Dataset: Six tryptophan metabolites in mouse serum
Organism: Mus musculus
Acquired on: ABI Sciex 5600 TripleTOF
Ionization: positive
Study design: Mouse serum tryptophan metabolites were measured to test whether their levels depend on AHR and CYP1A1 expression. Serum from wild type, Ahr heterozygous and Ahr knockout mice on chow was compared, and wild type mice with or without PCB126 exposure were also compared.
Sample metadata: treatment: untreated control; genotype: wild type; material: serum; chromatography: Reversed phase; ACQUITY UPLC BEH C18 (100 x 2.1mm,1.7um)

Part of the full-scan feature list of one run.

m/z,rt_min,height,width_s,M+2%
592.374,6.14,1.7e2,19,-
299.186,6.14,1.1e2,33,-
273.133,6.14,8.4e1,26,-
481.260,6.18,1.0e3,7,-
275.161,6.18,5.2e2,10,-
564.378,6.18,1.2e2,33,-
496.335,6.22,2.0e2,21,-
598.386,6.22,1.7e2,14,-
187.925,6.22,1.4e2,36,-
567.370,6.26,6.3e2,10,-
526.365,6.26,4.1e2,81,-
490.308,6.26,3.5e2,14,-
566.221,6.26,3.2e2,10,-
388.200,6.26,2.8e2,17,-
341.161,6.26,2.7e2,19,-
258.140,6.26,2.5e2,102,-
193.927,6.26,2.1e2,24,-
184.986,6.26,1.8e2,29,-
728.487,6.26,1.8e2,19,-
184.058,6.26,1.8e2,26,-
366.250,6.26,1.7e2,17,-
473.239,6.26,1.7e2,17,-
108.961,6.26,1.7e2,31,-
253.180,6.26,1.1e2,14,-
610.357,6.30,3.9e2,29,-
203.053,6.30,2.0e2,57,-
465.142,6.30,1.8e2,19,-
215.085,6.34,2.2e2,19,-
523.348,6.34,1.8e2,33,-
256.080,6.34,1.2e2,12,-
84.994,6.34,9.9e1,29,-
223.094,6.38,9.4e2,12,-
231.077,6.38,2.7e2,12,-
61.040,6.38,2.1e2,86,-
165.090,6.38,1.7e2,24,-
255.058,6.42,4.6e2,33,-
204.123,6.42,4.0e2,7,-
316.182,6.42,2.8e2,26,-
656.431,6.42,2.7e2,21,-
239.126,6.42,2.6e2,14,-
463.327,6.42,2.4e2,33,-
373.184,6.42,1.8e2,33,-
581.389,6.42,1.6e2,12,-
423.294,6.42,1.6e2,24,-
327.142,6.42,1.5e2,71,-
314.166,6.42,1.3e2,19,-
208.096,6.46,1.2e3,7,-
409.280,6.46,8.3e2,211,-
390.252,6.46,7.8e2,10,-
539.342,6.46,4.8e2,29,-
506.340,6.46,4.6e2,10,-
275.889,6.46,4.5e2,21,-
741.502,6.46,4.2e2,17,-
405.287,6.46,3.8e2,14,-
279.093,6.46,3.6e2,33,-
771.516,6.46,3.1e2,67,-
487.288,6.46,3.0e2,36,-
139.965,6.46,2.9e2,14,-
361.214,6.46,2.8e2,10,-
328.185,6.46,2.8e2,12,-
619.366,6.46,2.6e2,26,-
310.231,6.46,2.6e2,52,-
371.105,6.46,2.5e2,10,-
344.173,6.46,2.4e2,19,-
437.273,6.46,2.3e2,19,-
365.253,6.46,2.0e2,36,-
644.454,6.46,1.9e2,19,-
79.021,6.46,1.6e2,21,-
100.956,6.46,1.5e2,38,-
53.844,6.46,1.5e2,69,-
402.220,6.46,1.5e2,24,-
89.507,6.46,9.3e1,21,-
130.065,6.50,5.8e2,14,-
188.071,6.50,3.9e2,14,-
744.516,6.50,1.5e2,38,-
255.121,6.54,1.4e3,12,-
236.165,6.54,4.3e2,19,-
377.216,6.54,3.6e2,12,-
539.377,6.54,1.2e2,21,-
313.235,6.54,1.1e2,45,-
651.370,6.57,1.6e2,21,-
153.052,6.57,1.3e2,48,-
697.472,6.57,1.2e2,12,-
721.427,6.61,4.3e2,21,-
167.106,6.61,3.5e2,10,-
303.178,6.61,3.0e2,24,-
307.584,6.61,2.0e2,21,-
261.133,6.61,1.8e2,29,-
614.412,6.61,1.8e2,21,-
184.986,6.61,1.8e2,55,-
209.115,6.61,1.4e2,36,-
443.264,6.61,1.4e2,12,-
227.127,6.61,1.3e2,12,-
719.412,6.61,1.0e2,17,-
558.418,6.65,4.2e2,14,-
207.100,6.65,2.3e2,17,-
201.073,6.65,2.1e2,43,-
423.259,6.65,1.8e2,33,-
138.974,6.65,1.6e2,43,-
344.177,6.65,1.3e2,38,-
380.264,6.65,1.2e2,19,-
73.944,6.65,1.1e2,36,-
210.934,6.65,1.1e2,19,-
440.283,6.65,1.1e2,21,-
239.088,6.69,5.0e2,17,-
650.866,6.69,1.6e2,12,-
257.071,6.73,6.9e2,12,-
87.044,6.73,6.8e2,7,-
272.035,6.73,5.5e2,19,-
430.244,6.73,4.2e2,17,-
317.156,6.73,1.1e2,17,-
341.096,6.73,9.8e1,19,-
412.289,6.77,1.9e2,76,-
403.230,6.77,1.5e2,21,-
379.232,6.77,1.4e2,12,-
498.326,6.77,1.4e2,21,-
485.356,6.77,1.4e2,21,-
193.144,6.77,1.1e2,21,-
685.473,6.81,8.5e2,57,-
503.320,6.81,5.8e2,14,-
517.298,6.81,5.4e2,12,-
454.306,6.81,5.1e2,135,-
445.242,6.81,4.0e2,26,-
587.838,6.81,3.5e2,17,-
231.158,6.81,3.2e2,24,-
465.309,6.81,2.9e2,17,-
414.268,6.81,2.8e2,29,-
728.487,6.81,2.6e2,12,-
548.351,6.81,2.4e2,14,-
183.063,6.81,2.3e2,38,-
61.007,6.81,2.2e2,86,-
198.082,6.81,1.7e2,12,-
69.013,6.81,1.7e2,45,-
606.392,6.81,1.4e2,26,-
123.080,6.81,9.8e1,14,-
153.091,6.85,2.2e2,17,-
498.364,6.85,1.5e2,29,-
388.204,6.85,1.1e2,12,-
195.099,6.89,1.3e3,7,-
155.106,6.89,5.5e2,10,-
109.101,6.89,4.9e2,10,-
421.241,6.89,2.2e2,12,-
294.195,6.89,1.9e2,24,-
155.069,6.93,1.9e2,74,-
741.502,6.93,1.1e2,14,-
79.021,6.93,1.1e2,24,-
141.091,6.93,9.9e1,17,-
209.079,6.97,3.9e2,24,-
642.870,6.97,3.2e2,14,-
393.297,6.97,2.7e2,81,-
829.552,6.97,2.4e2,19,-
151.075,6.97,2.1e2,19,-
258.886,6.97,2.0e2,88,-
384.296,6.97,2.0e2,55,-
713.411,6.97,1.5e2,45,-
59.049,6.97,9.4e1,55,-
69.993,6.97,9.2e1,29,-
112.955,7.01,1.4e3,283,-
373.220,7.01,1.3e3,428,-
583.405,7.01,8.6e2,43,-
547.345,7.01,7.5e2,81,-
371.204,7.01,7.5e2,33,-
563.379,7.01,5.4e2,36,-
683.454,7.01,5.3e2,10,-
440.322,7.01,5.1e2,12,-
396.263,7.01,4.8e2,12,-
82.996,7.01,4.7e2,359,-
575.340,7.01,4.5e2,21,-
347.203,7.01,4.5e2,14,-
388.238,7.01,3.8e2,14,-
316.181,7.01,3.6e2,33,-
241.068,7.01,2.9e2,21,-
313.905,7.01,2.9e2,17,-
67.021,7.01,2.8e2,209,-
227.126,7.01,2.7e2,12,-
98.961,7.01,2.7e2,86,-
128.969,7.01,2.6e2,21,-
83.997,7.01,2.6e2,86,-
277.099,7.01,2.6e2,21,-
142.963,7.01,2.6e2,88,-
571.385,7.01,2.6e2,21,-
275.891,7.01,2.5e2,17,-
503.280,7.01,2.3e2,33,-
757.533,7.01,2.2e2,14,-
244.124,7.01,2.1e2,59,-
487.288,7.01,1.9e2,40,-
149.023,7.01,1.8e2,86,-
172.957,7.01,1.6e2,14,-
89.507,7.01,1.6e2,12,-
255.086,7.01,1.5e2,12,-
338.221,7.05,4.7e2,17,-
68.993,7.05,4.4e2,463,-
468.323,7.05,4.3e2,43,-
392.288,7.05,3.8e2,154,-
126.965,7.05,3.6e2,86,-
145.929,7.05,3.4e2,147,-
352.238,7.05,3.3e2,14,-
418.251,7.05,3.2e2,21,-
399.208,7.05,3.2e2,12,-
382.280,7.05,2.9e2,33,-
